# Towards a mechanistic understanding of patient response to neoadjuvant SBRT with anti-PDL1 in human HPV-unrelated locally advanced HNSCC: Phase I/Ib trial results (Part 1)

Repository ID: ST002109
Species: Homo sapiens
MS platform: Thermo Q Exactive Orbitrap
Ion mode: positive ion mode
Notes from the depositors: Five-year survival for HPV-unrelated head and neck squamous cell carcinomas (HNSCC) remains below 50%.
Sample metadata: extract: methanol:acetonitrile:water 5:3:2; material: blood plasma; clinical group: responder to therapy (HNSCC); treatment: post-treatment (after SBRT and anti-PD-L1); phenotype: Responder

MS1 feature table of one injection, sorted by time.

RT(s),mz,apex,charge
262,632.191,2.6e4,-
263,240.180,4.5e4,-
263,510.185,3.9e4,-
263,213.148,3.4e4,-
263,182.117,2.9e4,-
263,141.051,2.8e4,-
263,156.077,2.8e4,-
263,115.095,2.6e4,-
263,594.158,2.6e4,-
263,163.965,2.6e4,-
263,109.076,3.9e4,-
263,150.027,2.6e4,-
263,188.092,2.5e4,-
264,167.082,3.8e4,-
264,90.977,3.1e4,-
264,521.118,2.9e4,-
264,140.962,3.2e4,-
264,116.962,2.5e4,-
265,113.108,3.2e4,-
265,114.074,3.0e4,-
267,129.055,1.7e5,-
267,121.101,2.5e4,-
267,297.242,2.0e4,-
267,181.026,2.7e4,-
267,195.102,2.6e4,-
268,142.962,2.4e4,-
268,116.962,2.5e4,-
268,85.040,2.9e4,-
268,126.046,2.9e4,-
269,129.055,1.9e5,-
269,138.091,4.2e4,-
269,521.137,3.1e4,-
269,194.117,2.9e4,-
269,127.058,2.7e4,-
269,133.927,2.7e4,-
269,436.166,2.7e4,-
269,187.133,2.4e4,-
270,112.067,4.0e4,-
270,90.977,2.9e4,-
270,100.012,3.8e4,-
270,100.113,3.9e4,-
270,241.104,3.0e4,-
271,158.972,3.2e4,-
271,103.087,2.9e4,-
271,205.107,2.9e4,-
271,114.967,2.8e4,-
271,207.033,2.6e4,-
271,190.003,2.6e4,-
271,127.967,2.5e4,-
271,133.975,3.0e4,-
271,197.117,2.8e4,-
271,225.185,2.4e4,-
272,129.055,2.0e5,-
272,94.066,2.6e4,-
272,173.001,2.5e4,-
272,150.091,3.0e4,-
272,115.095,2.8e4,-
273,194.081,3.2e4,-
273,521.136,3.2e4,-
273,142.962,2.7e4,-
273,138.986,2.4e4,-
274,331.284,3.5e4,-
274,114.074,3.0e4,-
274,121.966,2.9e4,-
274,172.206,2.8e4,-
274,73.066,2.9e4,-
275,129.055,2.0e5,-
275,235.133,2.5e4,-
276,166.050,3.3e4,-
276,214.988,3.1e4,-
276,187.133,2.8e4,-
276,200.092,2.7e4,-
276,114.966,2.5e4,-
276,94.066,2.8e4,-
276,95.050,2.4e4,-
277,129.055,2.3e5,-
277,185.081,3.5e4,-
277,126.046,2.9e4,-
277,76.077,2.8e4,-
277,140.034,2.6e4,-
277,152.107,2.5e4,-
277,127.059,3.0e4,-
277,152.082,2.9e4,-
277,186.112,2.6e4,-
278,88.113,3.5e4,-
278,87.005,2.9e4,-
278,111.064,2.6e4,-
278,190.144,2.3e4,-
279,89.072,3.2e4,-
279,195.102,3.0e4,-
279,145.041,3.0e4,-
279,151.087,2.9e4,-
279,183.985,2.6e4,-
279,133.975,2.4e4,-
279,144.957,2.4e4,-
280,101.017,2.4e4,-
280,158.972,2.8e4,-
281,129.055,2.1e5,-
281,156.042,9.9e4,-
281,159.962,2.4e4,-
281,129.018,3.0e4,-
281,216.123,3.0e4,-
281,166.050,2.8e4,-
281,120.981,2.8e4,-
281,114.968,2.4e4,-
281,115.095,2.4e4,-
282,156.077,3.2e4,-
282,174.977,3.1e4,-
282,140.034,3.0e4,-
282,171.076,2.9e4,-
282,190.003,2.8e4,-
282,188.092,2.8e4,-
282,142.962,2.6e4,-
282,195.102,2.6e4,-
283,87.005,2.9e4,-
283,179.107,2.6e4,-
283,197.117,3.1e4,-
283,133.975,2.6e4,-
283,100.025,2.5e4,-
284,172.170,2.3e4,-
284,163.112,2.0e4,-
284,167.143,2.4e4,-
284,200.092,2.5e4,-
284,174.076,2.3e4,-
285,205.107,2.6e4,-
285,126.046,2.5e4,-
287,107.086,2.5e4,-
287,240.180,2.9e4,-
287,268.978,2.7e4,-
287,145.041,2.7e4,-
287,227.022,2.5e4,-
288,152.082,2.8e4,-
288,241.180,2.5e4,-
288,114.964,2.5e4,-
289,159.962,2.6e4,-
290,185.081,2.6e4,-
290,429.088,3.8e4,-
290,156.077,3.3e4,-
290,100.048,2.4e4,-
290,202.107,2.4e4,-
290,125.043,2.4e4,-
290,83.086,2.3e4,-
290,297.242,2.4e4,-
290,190.144,2.3e4,-
291,100.025,2.9e4,-
291,374.098,2.8e4,-
291,217.107,2.7e4,-
291,150.091,2.5e4,-
291,193.122,2.4e4,-
291,181.072,2.2e4,-
291,76.077,2.6e4,-
292,205.107,2.3e4,-
292,149.133,2.3e4,-
293,89.072,2.8e4,-
293,202.107,3.0e4,-
293,247.096,3.0e4,-
293,170.985,2.7e4,-
293,169.046,2.7e4,-
293,168.055,2.6e4,-
293,95.050,2.5e4,-
293,241.179,2.5e4,-
294,121.966,2.9e4,-
294,436.166,2.9e4,-
294,133.101,2.9e4,-
294,174.977,2.7e4,-
294,192.959,2.6e4,-
294,359.028,2.4e4,-
295,521.118,3.4e4,-
295,253.216,2.9e4,-
295,163.940,2.9e4,-
296,268.978,4.0e4,-
296,357.066,3.0e4,-
296,762.179,2.6e4,-
296,138.986,2.5e4,-
297,225.185,3.0e4,-
297,174.076,2.4e4,-
